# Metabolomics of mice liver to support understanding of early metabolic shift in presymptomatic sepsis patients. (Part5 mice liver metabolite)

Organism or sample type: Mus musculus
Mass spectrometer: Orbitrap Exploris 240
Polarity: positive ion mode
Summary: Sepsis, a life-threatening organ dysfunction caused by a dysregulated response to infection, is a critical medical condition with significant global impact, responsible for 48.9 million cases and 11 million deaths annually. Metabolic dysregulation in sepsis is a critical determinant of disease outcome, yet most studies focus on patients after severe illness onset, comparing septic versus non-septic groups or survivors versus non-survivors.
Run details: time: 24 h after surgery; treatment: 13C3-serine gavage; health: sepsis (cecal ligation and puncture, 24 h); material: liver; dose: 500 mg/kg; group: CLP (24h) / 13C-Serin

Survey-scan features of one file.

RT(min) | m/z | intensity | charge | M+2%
7.13 | 533.341 | 6.8e5 | - | -
7.13 | 909.727 | 6.0e5 | - | -
7.13 | 909.926 | 5.0e5 | - | -
7.13 | 466.608 | 4.7e5 | - | -
7.13 | 691.389 | 3.2e5 | - | -
7.14 | 159.065 | 2.0e6 | - | -
7.14 | 593.328 | 1.9e6 | - | -
7.14 | 821.458 | 1.4e6 | 2 | -
7.14 | 821.708 | 1.1e6 | - | -
7.14 | 797.122 | 6.5e5 | - | -
7.14 | 821.206 | 5.8e5 | - | -
7.14 | 229.143 | 4.5e5 | - | -
7.14 | 577.329 | 2.5e5 | - | -
7.15 | 807.454 | 6.7e5 | - | -
7.15 | 555.356 | 5.8e5 | - | -
7.15 | 724.400 | 4.3e5 | - | -
7.15 | 845.128 | 2.6e5 | - | -
7.16 | 675.667 | 1.7e6 | - | -
7.16 | 750.852 | 1.5e6 | - | -
7.16 | 750.741 | 1.4e6 | - | -
7.16 | 675.367 | 1.3e6 | 2 | -
7.16 | 764.857 | 1.2e6 | - | -
7.16 | 332.197 | 1.1e6 | - | -
7.16 | 750.185 | 1.1e6 | 1 | -
7.16 | 688.371 | 9.8e5 | - | -
7.16 | 764.744 | 9.6e5 | 3 | -
7.16 | 844.207 | 9.1e5 | - | -
7.16 | 764.633 | 8.5e5 | 3 | -
7.16 | 844.332 | 8.4e5 | - | -
7.16 | 688.572 | 8.4e5 | - | -
7.16 | 675.267 | 7.0e5 | - | -
7.16 | 614.152 | 6.6e5 | - | -
7.16 | 896.749 | 6.5e5 | - | -
7.16 | 455.739 | 6.1e5 | - | -
7.16 | 844.458 | 6.1e5 | 2 | -
7.16 | 688.171 | 5.5e5 | 2 | -
7.16 | 74.096 | 5.4e5 | - | -
7.16 | 752.849 | 5.0e5 | 3 | -
7.16 | 675.968 | 4.9e5 | - | -
7.16 | 752.737 | 4.2e5 | - | -
7.16 | 697.898 | 4.0e5 | - | -
7.16 | 860.463 | 3.3e5 | - | -
7.16 | 677.865 | 3.3e5 | - | -
7.16 | 614.245 | 2.9e5 | - | -
7.16 | 792.427 | 2.6e5 | - | -
7.17 | 716.721 | 1.8e6 | - | -
7.17 | 750.295 | 1.8e6 | 3 | -
7.17 | 675.467 | 1.8e6 | - | -
7.17 | 716.832 | 1.6e6 | - | -
7.17 | 716.610 | 1.4e6 | 3 | -
7.17 | 675.768 | 1.2e6 | - | -
7.17 | 777.421 | 1.1e6 | - | -
7.17 | 717.055 | 1.0e6 | - | -
7.17 | 806.185 | 1.0e6 | - | -
7.17 | 702.381 | 1.0e6 | 3 | -
7.17 | 699.680 | 8.7e5 | - | -
7.17 | 688.271 | 7.7e5 | 2 | -
7.17 | 702.492 | 7.6e5 | - | -
7.17 | 844.082 | 7.5e5 | 2 | -
7.17 | 227.175 | 7.4e5 | - | -
7.17 | 645.350 | 7.3e5 | - | -
7.17 | 645.150 | 7.2e5 | - | -
7.17 | 865.807 | 7.2e5 | - | -
7.17 | 716.499 | 6.0e5 | - | -
7.17 | 577.367 | 5.4e5 | - | -
7.17 | 806.059 | 4.7e5 | - | -
7.17 | 767.411 | 4.6e5 | - | -
7.17 | 107.085 | 4.6e5 | - | -
7.17 | 702.271 | 4.5e5 | 3 | -
7.17 | 614.060 | 4.5e5 | - | -
7.17 | 761.415 | 4.1e5 | - | -
7.17 | 676.068 | 3.8e5 | - | -
7.17 | 805.934 | 3.6e5 | - | -
7.17 | 169.122 | 2.7e5 | - | -
7.17 | 783.288 | 2.7e5 | - | -
7.17 | 809.053 | 2.6e5 | - | -
7.17 | 702.826 | 2.0e5 | - | -
7.18 | 685.253 | 1.7e6 | 1 | -
7.18 | 959.952 | 1.7e6 | - | -
7.18 | 733.062 | 1.3e6 | 3 | -
7.18 | 806.313 | 1.2e6 | - | -
7.18 | 378.239 | 1.2e6 | - | -
7.18 | 688.888 | 1.1e6 | 2 | -
7.18 | 699.780 | 1.1e6 | - | -
7.18 | 958.950 | 1.0e6 | - | -
7.18 | 806.435 | 1.0e6 | - | -
7.18 | 373.245 | 9.9e5 | - | -
7.18 | 699.880 | 9.8e5 | - | -
7.18 | 782.785 | 9.7e5 | - | -
7.18 | 686.112 | 9.2e5 | - | -
7.18 | 645.250 | 8.9e5 | - | -
7.18 | 659.857 | 8.9e5 | - | -
7.18 | 699.981 | 8.6e5 | - | -
7.18 | 777.309 | 8.3e5 | 3 | -
7.18 | 777.198 | 6.9e5 | 3 | -
7.18 | 717.167 | 6.8e5 | - | -
7.18 | 659.757 | 6.8e5 | - | -
7.18 | 824.567 | 6.6e5 | - | -
7.18 | 782.617 | 6.5e5 | - | -
7.18 | 811.467 | 6.3e5 | 3 | -
